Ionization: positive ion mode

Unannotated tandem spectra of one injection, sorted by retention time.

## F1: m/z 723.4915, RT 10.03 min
ions = [(551.3235, 5), (663.4474, 12), (664.4634, 6), (685.4352, 100), (686.4412, 29), (687.4486, 6), (720.8251, 10), (721.1618, 9), (721.4896, 8), (721.8304, 4)]

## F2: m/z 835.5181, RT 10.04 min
ions = [(157.1177, 5), (173.0777, 100), (174.0834, 10), (184.9783, 6), (248.1616, 4), (402.2728, 5), (409.2574, 4), (466.6920, 5), (685.4283, 5), (719.4875, 6), (796.7878, 4), (831.5688, 4), (831.8928, 9), (832.5886, 7), (832.8823, 6), (833.2303, 12), (833.2850, 11), (833.5498, 17)]

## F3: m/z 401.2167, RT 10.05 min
ions = [(151.9820, 7), (153.9766, 7), (165.0889, 8), (175.0027, 7), (191.1434, 24), (236.0600, 7), (243.9700, 10), (244.9667, 7), (261.1338, 6), (265.1473, 7), (291.0783, 6), (316.9873, 7), (318.9567, 10), (342.0171, 17), (343.1847, 6), (352.6805, 55), (353.1770, 9), (354.1761, 16), (397.9984, 6), (399.2656, 13), (399.3091, 100), (399.3885, 9)]

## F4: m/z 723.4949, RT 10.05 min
ions = [(439.2043, 5), (495.2652, 9), (496.2686, 5), (663.4530, 10), (664.4624, 4), (685.4359, 100), (686.4366, 25), (687.4482, 7), (720.8228, 12), (721.1635, 11), (721.4940, 10)]

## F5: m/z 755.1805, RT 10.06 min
ions = [(87.0558, 9), (94.0704, 6), (99.0774, 5), (103.0757, 6), (117.0918, 6), (133.1015, 5), (157.1253, 6), (175.1317, 7), (201.1103, 5), (244.1628, 6), (267.1792, 13), (337.2433, 5), (350.3483, 6), (403.3150, 6), (509.0449, 6), (518.8571, 6), (674.9939, 7), (685.4349, 13), (733.7178, 5), (752.1779, 8), (753.5018, 15), (755.1800, 100)]

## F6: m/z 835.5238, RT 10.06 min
ions = [(157.1059, 5), (173.0780, 100), (174.0834, 6), (240.1458, 5), (369.8859, 5), (389.9341, 6), (665.4456, 5), (685.4440, 5), (718.5172, 7), (752.5093, 7), (754.0184, 5), (754.8306, 5), (810.2353, 6), (831.5590, 7), (831.6652, 5), (831.8939, 7), (832.5963, 7), (832.9004, 10), (832.9774, 5), (833.2294, 21), (833.5849, 16), (833.9032, 8)]

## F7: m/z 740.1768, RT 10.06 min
ions = [(106.9639, 6), (201.1255, 9), (257.1527, 6), (283.2708, 6), (331.1681, 6), (429.2750, 9), (467.3122, 7), (496.4556, 7), (535.2409, 9), (583.3942, 7), (683.4578, 7), (685.4287, 26), (693.4329, 7), (695.9650, 8), (715.8243, 8), (735.8188, 6), (737.2602, 12), (737.5021, 10), (737.9944, 8), (738.2650, 8), (738.5474, 8), (740.1698, 100)]

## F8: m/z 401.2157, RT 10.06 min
ions = [(131.0937, 6), (173.1273, 4), (211.0256, 6), (212.9714, 4), (263.0569, 5), (278.0760, 7), (282.2748, 4), (313.9376, 5), (337.1661, 4), (341.1558, 4), (351.8411, 6), (352.6747, 21), (352.7271, 5), (353.6749, 5), (378.0165, 4), (385.2667, 5), (388.7235, 5), (390.2265, 6), (399.2079, 7), (399.3056, 100)]

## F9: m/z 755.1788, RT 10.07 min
ions = [(195.1567, 11), (233.1706, 7), (315.8802, 7), (431.2845, 8), (447.2920, 8), (554.8829, 12), (595.7292, 8), (620.4818, 9), (686.4363, 12), (716.9315, 7), (722.8732, 7), (749.8075, 7), (751.4576, 7), (751.5262, 8), (752.0356, 7), (752.1055, 7), (752.5219, 9), (753.1878, 17), (753.3925, 7), (753.5208, 10), (753.5704, 17), (755.1744, 100)]

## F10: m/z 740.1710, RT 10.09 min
ions = [(157.1235, 11), (217.1073, 12), (272.9166, 12), (281.0722, 12), (325.2498, 11), (396.2430, 12), (409.3041, 18), (558.7981, 11), (648.4470, 16), (653.8396, 12), (685.4355, 17), (686.4432, 20), (687.7892, 14), (721.1495, 12), (721.8262, 12), (733.1469, 11), (736.3970, 12), (736.5037, 12), (737.5005, 28), (737.7055, 13), (738.4852, 12), (740.1696, 100)]

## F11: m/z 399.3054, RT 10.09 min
ions = [(93.0317, 6), (113.0696, 5), (115.9604, 4), (129.9928, 5), (137.1353, 5), (228.9957, 5), (250.0691, 7), (253.0836, 5), (259.9207, 5), (263.9418, 5), (278.0754, 6), (323.1480, 7), (329.9235, 5), (330.9454, 6), (352.6841, 15), (377.9510, 5), (380.0178, 6), (385.1531, 8), (393.9738, 6), (397.2888, 10), (397.3432, 9), (399.3074, 100)]

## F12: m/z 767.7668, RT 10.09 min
ions = [(101.0695, 100), (102.0701, 27), (231.1532, 15), (239.1466, 19), (336.9761, 18), (344.9013, 17), (379.2436, 18), (415.2513, 16), (439.2328, 17), (485.9974, 15), (505.0417, 16), (513.6810, 24), (540.3574, 23), (551.3461, 15), (554.3588, 25), (653.4632, 21), (691.1272, 27), (728.4971, 15), (763.8686, 16), (764.1789, 15), (765.2556, 16), (767.7772, 95)]
